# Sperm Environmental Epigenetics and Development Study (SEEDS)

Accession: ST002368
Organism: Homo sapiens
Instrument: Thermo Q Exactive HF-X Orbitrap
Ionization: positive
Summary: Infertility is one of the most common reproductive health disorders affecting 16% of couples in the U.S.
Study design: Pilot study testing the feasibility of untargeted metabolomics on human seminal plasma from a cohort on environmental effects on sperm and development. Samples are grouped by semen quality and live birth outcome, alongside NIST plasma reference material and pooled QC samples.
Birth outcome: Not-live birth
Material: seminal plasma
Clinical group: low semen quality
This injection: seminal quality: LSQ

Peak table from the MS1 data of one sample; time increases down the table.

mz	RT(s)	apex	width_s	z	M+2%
134.997	664	7.3e6	18	-	-
381.263	664	5.4e6	6	1	-
363.253	664	4.4e6	6	-	-
327.232	664	4.2e6	6	-	-
179.104	664	3.5e6	6	-	-
437.221	664	3.3e6	6	-	-
139.112	664	2.3e6	57	-	-
406.259	664	2.1e6	4	-	-
194.008	664	1.5e6	225	-	-
118.979	667	1.7e7	15	-	-
261.110	667	7.6e6	6	1	-
157.122	667	2.7e6	7	-	-
166.985	669	2.9e7	27	-	-
163.977	669	2.5e7	13	1	-
196.003	669	2.4e7	27	-	-
134.118	669	1.4e7	79	-	-
351.216	669	7.3e6	5	-	-
134.997	669	7.1e6	25	-	-
349.198	669	5.6e6	10	-	-
482.290	669	5.5e6	8	1	-
273.185	669	3.9e6	6	-	-
291.195	669	2.1e6	6	-	-
118.123	670	2.6e7	50	-	-
237.146	670	5.4e6	6	-	-
136.990	670	4.4e6	94	-	-
397.198	670	3.6e6	8	1	-
500.301	670	2.9e6	6	-	-
303.156	672	3.6e6	5	-	-
443.204	673	1.3e7	6	-	-
385.201	673	1.2e7	6	-	-
403.211	673	1.2e7	6	1	-
357.206	673	1.6e6	9	-	-
377.231	675	4.3e6	6	1	-
319.227	675	1.8e6	9	-	-
349.198	676	2.0e7	4	1	-
309.206	676	1.2e7	4	-	-
291.195	676	7.2e6	4	-	-
273.185	676	5.9e6	4	-	-
301.216	676	2.6e6	6	-	-
275.200	678	1.7e7	4	-	-
311.221	678	1.4e7	4	-	-
293.211	678	1.3e7	4	-	-
213.146	678	6.8e6	6	-	-
249.185	678	6.6e6	4	-	-
231.174	678	5.3e6	4	-	-
422.290	678	3.0e6	4	-	-
159.117	678	2.2e6	6	-	-
177.127	678	2.0e6	7	-	-
482.290	678	1.6e6	6	-	-
163.977	679	2.4e7	6	-	-
431.240	679	1.1e7	6	1	-
341.211	681	2.4e7	6	1	-
323.200	681	9.8e6	6	1	-
415.179	681	8.1e6	7	-	-
388.215	681	2.9e6	6	-	-
421.196	681	1.9e6	6	-	-
431.152	681	1.9e6	7	-	-
433.152	681	1.5e6	9	-	-
245.078	682	1.6e7	4	-	-
239.162	682	7.5e6	9	-	-
149.023	682	4.2e6	7	-	-
247.169	682	2.0e6	9	-	-
848.495	682	2.0e6	4	-	-
129.070	682	1.9e6	6	-	-
163.039	682	1.9e6	7	-	-
131.086	682	1.6e6	12	-	-
181.050	682	1.6e6	7	-	-
373.198	684	3.5e7	7	1	2
349.199	684	2.9e7	4	1	2
421.256	684	2.6e7	6	-	-
375.214	684	2.5e7	6	1	-
443.204	684	1.9e7	9	1	3
371.183	684	1.8e7	6	1	-
385.201	684	1.8e7	6	1	-
273.185	684	1.7e7	4	-	-
291.195	684	1.0e7	4	-	-
345.242	684	9.5e6	6	-	-
363.253	684	9.1e6	9	-	-
309.206	684	8.8e6	4	-	-
381.264	684	7.2e6	6	-	-
353.232	684	6.7e6	6	-	-
367.190	684	4.2e6	4	1	-
459.169	684	2.6e6	9	-	-
417.227	684	2.5e6	6	-	-
397.190	684	2.5e6	10	-	-
387.214	684	2.0e6	12	-	-
357.206	684	1.8e6	6	-	-
339.195	684	1.7e6	4	-	-
166.985	687	3.3e7	22	-	-
163.977	687	2.5e7	16	-	-
196.003	687	2.4e7	22	-	-
436.306	687	1.9e7	6	-	-
182.024	687	1.3e7	58	-	-
388.215	687	5.7e6	6	1	-
448.306	687	3.4e6	6	1	-
403.211	688	3.1e7	8	1	3
327.157	688	5.8e6	9	1	-
305.175	688	2.1e6	8	-	-
255.157	690	6.2e6	8	-	-
223.130	690	3.9e6	8	-	-
431.241	690	3.9e6	6	-	-
215.164	690	2.5e6	6	-	-
425.193	691	2.3e7	5	-	-
434.290	691	8.5e6	5	-	-
84.960	691	8.3e6	245	-	-
127.035	691	5.9e6	248	-	-
134.118	693	1.5e7	22	-	-
404.243	694	3.2e6	6	-	-
343.227	696	2.2e7	6	1	-
417.195	696	4.9e6	6	-	-
297.185	696	4.3e6	10	-	-
379.248	696	3.6e6	6	-	-
393.225	696	3.0e6	6	-	-
329.172	696	2.9e6	9	-	-
180.136	697	1.9e7	6	-	-
351.217	697	1.5e7	7	1	-
405.227	697	1.3e7	6	1	-
445.220	697	8.5e6	4	-	-
387.216	697	6.5e6	4	-	-
846.480	697	3.1e6	6	-	-
446.290	697	1.9e6	13	1	-
193.120	697	1.8e6	6	-	-
118.979	699	1.6e7	6	-	-
333.206	699	1.5e7	10	1	-
315.195	699	1.1e7	10	1	-
257.153	699	9.6e6	6	-	-
389.164	699	2.7e6	10	1	-
263.164	700	3.1e7	4	-	-
281.175	700	2.7e7	6	-	-
433.256	700	1.8e7	6	1	-
245.154	700	1.6e7	6	-	-
361.237	702	3.1e7	6	1	-
343.227	702	2.6e7	6	1	3
325.216	702	1.3e7	6	1	-
417.195	702	7.5e6	4	1	-
213.127	702	2.2e6	6	-	-
435.168	702	1.7e6	6	-	-
266.173	703	1.7e7	5	-	-
226.180	703	1.0e7	5	-	-
244.191	703	8.6e6	5	-	-
166.985	704	3.4e7	9	-	-
120.979	704	1.7e7	57	-	-
134.118	704	1.5e7	9	-	-
168.980	704	1.4e7	58	1	-
371.183	704	1.1e7	8	1	-
395.240	704	2.6e6	8	-	-
349.201	704	2.3e6	5	-	-
163.977	706	2.4e7	42	1	-
196.003	706	2.3e7	42	-	-
353.232	706	5.3e6	8	-	-
151.005	708	2.0e7	9	-	-
235.130	708	2.8e6	6	-	-
351.217	709	1.7e7	6	-	-
433.256	709	7.5e6	6	-	-
480.275	709	3.4e6	11	1	-
267.157	709	3.0e6	8	-	-
299.201	711	1.2e7	6	1	-
405.227	711	5.1e6	6	1	-
445.220	711	3.9e6	8	-	-
387.216	711	3.8e6	6	1	-
391.179	711	2.9e6	15	1	-
379.246	712	2.4e6	13	-	-
303.232	712	1.9e6	6	-	-
393.225	712	1.7e6	8	-	-
403.246	714	1.1e7	4	-	-
363.253	714	7.3e6	4	-	-
243.196	714	6.7e6	6	-	-
95.086	714	4.9e6	8	-	-
193.159	714	4.1e6	6	-	-
175.148	714	4.1e6	6	-	-
109.101	714	3.7e6	8	-	-
211.169	714	3.2e6	6	-	-
268.188	714	3.0e6	6	-	-
312.148	714	2.9e6	6	-	-
345.242	714	2.7e6	4	-	-
335.222	715	1.1e7	15	1	-
353.172	715	2.8e6	6	-	-
353.232	717	8.4e6	6	-	-
134.997	717	6.9e6	12	-	-
301.216	717	2.7e6	10	-	-
667.421	717	2.0e6	10	-	-
237.146	717	1.9e6	16	-	-
118.123	718	2.8e7	61	-	-
450.321	720	3.4e7	7	1	-
333.206	720	2.8e7	6	1	-
315.195	720	1.5e7	6	1	-
329.172	720	1.4e7	4	-	-
317.211	720	1.2e7	15	1	-
289.180	720	7.7e6	4	-	-
297.185	720	4.8e6	6	-	-
271.169	720	4.0e6	7	-	-
371.153	720	2.1e6	4	-	-
472.304	720	1.7e6	10	-	-
198.185	721	5.9e6	4	-	-
351.217	721	1.6e6	7	-	-
213.127	721	1.6e6	4	-	-
363.214	722	3.2e6	8	-	-
161.012	724	2.9e6	95	-	-
448.306	726	1.6e7	6	1	-
183.081	726	7.2e6	9	-	-
